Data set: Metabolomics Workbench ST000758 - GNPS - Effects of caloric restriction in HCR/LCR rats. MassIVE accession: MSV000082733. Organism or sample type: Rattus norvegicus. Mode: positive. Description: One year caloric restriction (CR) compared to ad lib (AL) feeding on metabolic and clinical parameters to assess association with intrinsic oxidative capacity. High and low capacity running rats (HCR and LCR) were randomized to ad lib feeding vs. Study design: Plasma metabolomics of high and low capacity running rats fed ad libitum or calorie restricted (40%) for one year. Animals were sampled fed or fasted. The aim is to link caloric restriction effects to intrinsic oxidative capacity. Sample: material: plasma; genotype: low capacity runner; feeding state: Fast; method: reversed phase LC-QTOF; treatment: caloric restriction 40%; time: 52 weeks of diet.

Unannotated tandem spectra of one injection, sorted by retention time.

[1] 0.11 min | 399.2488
moz = [399.2464, 338.9657, 299.1607, 256.9633, 199.0723, 356.9796, 381.3126, 274.9699, 190.9487, 214.9540, 173.0389, 234.9918, 353.3122, 364.2512, 173.0999, 143.0079, 101.0940, 296.9425, 294.9637, 180.9812, 250.8857, 241.0145, 295.0520, 364.2592, 193.8905, 234.8957, 174.9434, 292.9951, 98.9835, 381.3041, 148.8978, 101.1024]
I = [100, 31, 25, 17, 14, 10, 8, 5, 4, 4, 3, 3, 3, 3, 3, 2, 2, 2, 2, 2, 2, 2, 2, 2, 2, 1, 1, 1, 1, 1, 1, 1]

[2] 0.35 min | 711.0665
moz = [338.0504, 497.0593, 499.0573, 444.0564, 446.0527, 336.0530, 391.0533, 340.0476, 711.0694, 285.0468, 605.0632, 393.0507, 283.0493, 442.0598, 658.0650, 389.0571, 552.0607, 495.0630, 177.0430, 550.0637, 603.0657, 287.0438, 179.0398, 230.0475, 232.0440, 656.0669]
I = [100, 81, 79, 75, 56, 51, 49, 36, 33, 32, 32, 23, 23, 20, 18, 17, 17, 14, 12, 12, 12, 9, 9, 5, 5, 4]

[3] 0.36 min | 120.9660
moz = [120.9662, 61.0667, 61.0428, 79.9896, 103.1135, 77.0384]
I = [100, 98, 35, 11, 10, 6]

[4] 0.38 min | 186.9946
moz = [104.9929, 112.8961, 186.9960]
I = [100, 56, 27]

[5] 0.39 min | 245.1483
moz = [112.8956, 245.1492, 139.1120, 227.1369, 104.9938, 69.0716, 157.1234, 227.1834, 80.9504, 199.1473, 185.1333, 185.1152, 170.8441, 61.0420, 186.9957, 210.1151, 156.1378, 111.1198, 95.0854, 168.0909, 162.9511, 55.0614, 79.0554]
I = [100, 66, 37, 28, 24, 18, 18, 16, 13, 9, 6, 6, 6, 5, 5, 5, 4, 4, 3, 3, 3, 3, 3]

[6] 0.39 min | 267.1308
moz = [267.1342, 168.9456, 250.1036, 114.8924, 250.1164, 166.9593, 138.9377, 249.1362, 166.9480, 112.9013, 98.9849, 94.9300, 207.1013, 163.1097, 136.9403, 231.1386, 223.1454, 104.1066]
I = [100, 53, 24, 19, 19, 16, 14, 14, 13, 9, 9, 8, 7, 7, 4, 3, 3, 2]

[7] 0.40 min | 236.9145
moz = [138.9314, 136.9332]
I = [100, 56]

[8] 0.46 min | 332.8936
moz = [136.9397, 234.9165, 332.8936]
I = [100, 74, 18]

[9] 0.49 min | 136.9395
moz = [65.0436, 92.0492, 78.9362, 95.0833, 94.9334, 92.0621, 91.0550]
I = [100, 57, 42, 35, 35, 34, 34]

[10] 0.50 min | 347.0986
moz = [120.9663, 287.0764, 347.0998, 329.2124, 293.1940, 211.1464, 311.2037, 269.1916, 121.0668, 315.1394]
I = [100, 66, 35, 9, 6, 5, 4, 4, 3, 3]

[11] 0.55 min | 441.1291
moz = [441.1346, 424.2870, 239.1500, 240.1546, 381.2051, 214.9470, 89.0602]
I = [100, 7, 7, 3, 3, 1, 1]

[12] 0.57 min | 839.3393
moz = [453.1677, 425.1373, 839.3427]
I = [100, 28, 10]

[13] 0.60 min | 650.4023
moz = [650.4007, 219.1732, 415.2088, 432.2397, 119.0853, 432.2557, 281.1392, 135.0801, 453.1740, 236.1659, 236.1247, 235.1895, 397.1971]
I = [100, 63, 49, 15, 12, 4, 4, 3, 3, 3, 2, 2, 2]

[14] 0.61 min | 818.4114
moz = [415.2113, 432.2378, 387.1788, 818.4085, 404.2059, 119.0855, 281.1379]
I = [100, 50, 23, 19, 12, 11, 6]

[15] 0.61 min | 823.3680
moz = [437.1926, 823.3644, 409.1604, 453.1670]
I = [100, 24, 19, 8]

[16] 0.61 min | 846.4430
moz = [415.2103, 432.2373, 846.4407, 119.0858, 281.1383, 135.0803, 295.1177]
I = [100, 40, 14, 13, 11, 5, 3]

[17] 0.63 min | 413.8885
moz = [133.0677, 119.0860, 88.1109]
I = [100, 38, 16]

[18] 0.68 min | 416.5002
moz = [119.0863, 120.0895, 135.0805, 136.0838, 91.0552]
I = [100, 61, 7, 4, 3]

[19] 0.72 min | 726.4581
moz = [415.2114, 432.2372, 119.0855, 726.4535, 281.1378, 135.0799]
I = [100, 51, 12, 6, 6, 4]

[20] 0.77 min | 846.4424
moz = [415.2112, 432.2377, 846.4432, 119.0859, 281.1385]
I = [100, 30, 11, 10, 7]

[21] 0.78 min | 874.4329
moz = [443.2065, 460.2680, 415.2116, 437.1948, 460.2271, 812.3551, 119.0845, 432.2386, 874.4412, 443.2453, 459.1988, 460.1720, 309.1328, 812.3174, 453.1725, 460.1367, 814.3624, 415.2415, 460.3085]
I = [100, 93, 57, 46, 42, 17, 16, 14, 12, 9, 8, 6, 5, 5, 4, 4, 4, 3, 3]

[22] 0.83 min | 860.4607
moz = [429.2269, 446.2531, 415.2123, 119.0844, 432.2383, 133.1007, 295.1535, 411.2073]
I = [100, 59, 15, 7, 5, 4, 4, 3]

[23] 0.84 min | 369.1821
moz = [313.1203, 369.1852, 83.0505, 257.0580, 175.0144, 227.0477]
I = [100, 58, 12, 12, 7, 4]

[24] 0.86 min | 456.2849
moz = [456.2841, 88.1134, 439.3309, 59.0625, 403.3185, 336.2001, 396.2167, 319.1996, 421.2710, 156.1397]
I = [100, 48, 11, 6, 4, 3, 3, 2, 2, 2]

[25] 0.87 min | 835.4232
moz = [421.2202, 835.4236, 437.1937, 775.4044, 439.2304]
I = [100, 55, 12, 4, 4]

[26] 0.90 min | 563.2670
moz = [563.2655, 59.0626, 441.1818, 459.1834, 545.3446, 503.2136, 485.1961, 503.1441, 503.1238, 441.1514, 501.2133, 483.1808, 399.0192, 341.1775, 521.2258, 503.1898, 184.0703, 449.1448, 485.1803, 483.1998, 343.1810, 546.2486, 195.0372, 504.2147, 503.2771, 257.0044, 244.9947, 337.0318, 483.4082, 457.1927, 443.1965, 416.2196, 399.1481, 399.1932, 545.2232, 544.3338]
I = [100, 13, 12, 9, 7, 6, 5, 4, 3, 3, 3, 2, 2, 2, 2, 2, 2, 1, 1, 1, 1, 1, 1, 1, 1, 1, 1, 1, 1, 1, 1, 1, 1, 1, 1, 1]

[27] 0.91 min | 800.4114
moz = [415.2101, 432.2375, 369.1827, 800.4130, 386.2070, 119.0856, 399.1969, 281.1376, 416.2309, 454.1716, 313.1194, 453.1680, 219.1010, 385.2094, 173.0950, 251.1286]
I = [100, 30, 30, 21, 16, 9, 8, 7, 5, 5, 5, 4, 4, 3, 3, 3]

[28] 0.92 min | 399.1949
moz = [343.1315, 399.1945, 287.0696, 119.0853, 227.0457, 338.9685, 175.0142, 299.1635, 283.1134, 313.1200, 235.1465]
I = [100, 62, 20, 12, 9, 6, 6, 5, 5, 5, 4]

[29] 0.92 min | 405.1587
moz = [349.0962, 405.1614, 388.1883, 293.0379, 259.0296, 327.1947, 175.0138, 332.1266, 388.2065, 363.2221, 241.0306, 254.1369, 135.0716, 133.0703, 156.9627, 227.0597, 83.0498, 122.0743]
I = [100, 70, 22, 22, 14, 12, 11, 11, 9, 7, 6, 6, 5, 5, 4, 4, 3, 3]

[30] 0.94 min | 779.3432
moz = [437.1939, 365.1381, 381.1093, 453.1610, 436.1528, 779.3323, 717.4040, 365.1746, 437.1445, 365.2031, 365.2422]
I = [100, 65, 15, 11, 6, 5, 5, 5, 4, 4, 3]

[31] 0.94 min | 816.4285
moz = [415.2105, 251.1273, 432.2383, 385.2011, 816.4261, 474.2848, 402.2270, 439.2513, 457.2521, 119.0847, 133.0657, 281.1388, 263.1273, 261.1122, 397.2054, 367.2013, 496.2132]
I = [100, 43, 37, 31, 29, 26, 23, 22, 14, 13, 10, 9, 8, 6, 4, 3, 3]

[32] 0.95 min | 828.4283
moz = [397.2000, 414.2286, 415.2106, 432.2383, 828.4266, 119.0850, 263.1264, 427.2195, 460.2799, 407.1706, 247.1345, 414.3114, 135.0816]
I = [100, 86, 51, 28, 25, 24, 17, 5, 4, 4, 4, 4, 3]

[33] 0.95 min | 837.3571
moz = [453.1681, 423.1578, 495.2205, 837.3538, 616.1696, 422.2239, 438.1955, 415.2091, 405.1551, 416.2192, 421.2117]
I = [100, 73, 32, 10, 8, 5, 4, 4, 4, 3, 3]

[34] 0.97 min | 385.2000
moz = [133.0649, 251.1265, 368.2803, 105.0712, 280.9840, 325.1797, 298.9948]
I = [100, 41, 9, 4, 3, 3, 3]

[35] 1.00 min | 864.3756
moz = [468.3086, 449.1521, 522.2371, 343.1548, 864.3834, 415.2107, 360.1796, 163.0731, 505.2235, 495.2046, 802.3953, 522.2175, 433.1787, 505.2148, 393.0807, 543.1826, 505.2467, 450.2115, 432.2558, 516.3124, 184.0766]
I = [100, 80, 51, 49, 29, 23, 23, 18, 14, 13, 13, 12, 9, 6, 6, 5, 5, 5, 5, 3, 3]

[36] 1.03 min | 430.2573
moz = [88.1126, 430.2617, 413.1995, 133.0644, 279.1237, 251.1285, 119.0844, 395.1816, 151.0725, 135.0804, 120.0901, 263.1282, 353.2249, 199.1077, 384.3528, 370.2072]
I = [100, 76, 37, 26, 24, 15, 8, 8, 6, 6, 5, 4, 4, 3, 3, 3]

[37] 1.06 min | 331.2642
moz = [314.1478, 149.0233, 331.2638, 91.0549, 150.0267, 92.0586, 206.0889, 205.0856, 240.0741, 295.2270, 131.0871, 119.0846, 313.2529, 314.2357, 215.1795, 239.0666, 105.0705]
I = [100, 94, 84, 71, 64, 42, 35, 25, 9, 6, 5, 4, 4, 4, 3, 3, 3]

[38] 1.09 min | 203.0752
moz = [101.0085, 82.9990, 143.0533, 161.0658, 119.0198, 143.0182, 203.0713, 102.0083, 111.0056, 161.0256]
I = [100, 83, 53, 42, 23, 23, 13, 9, 6, 5]

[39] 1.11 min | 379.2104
moz = [214.9553, 232.9651, 319.1529, 256.9990, 149.0219, 256.9630, 275.0054, 258.9708, 187.1096, 172.9406, 100.1139, 159.1190, 292.2067, 276.9514, 196.9440, 292.9877, 101.1162, 379.2132, 137.0854, 133.0651, 216.9628, 119.0854, 258.9439, 172.9616, 165.0868, 98.9739, 154.9333, 318.9894, 319.1634]
I = [100, 26, 22, 18, 15, 14, 13, 12, 10, 8, 6, 6, 6, 6, 6, 5, 4, 4, 4, 4, 4, 4, 4, 4, 3, 3, 3, 3, 3]

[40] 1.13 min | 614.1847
moz = [614.1837, 555.1654, 597.1608, 274.2714, 612.1882, 596.1889, 336.1211, 583.7913]
I = [100, 13, 9, 4, 2, 2, 1, 1]
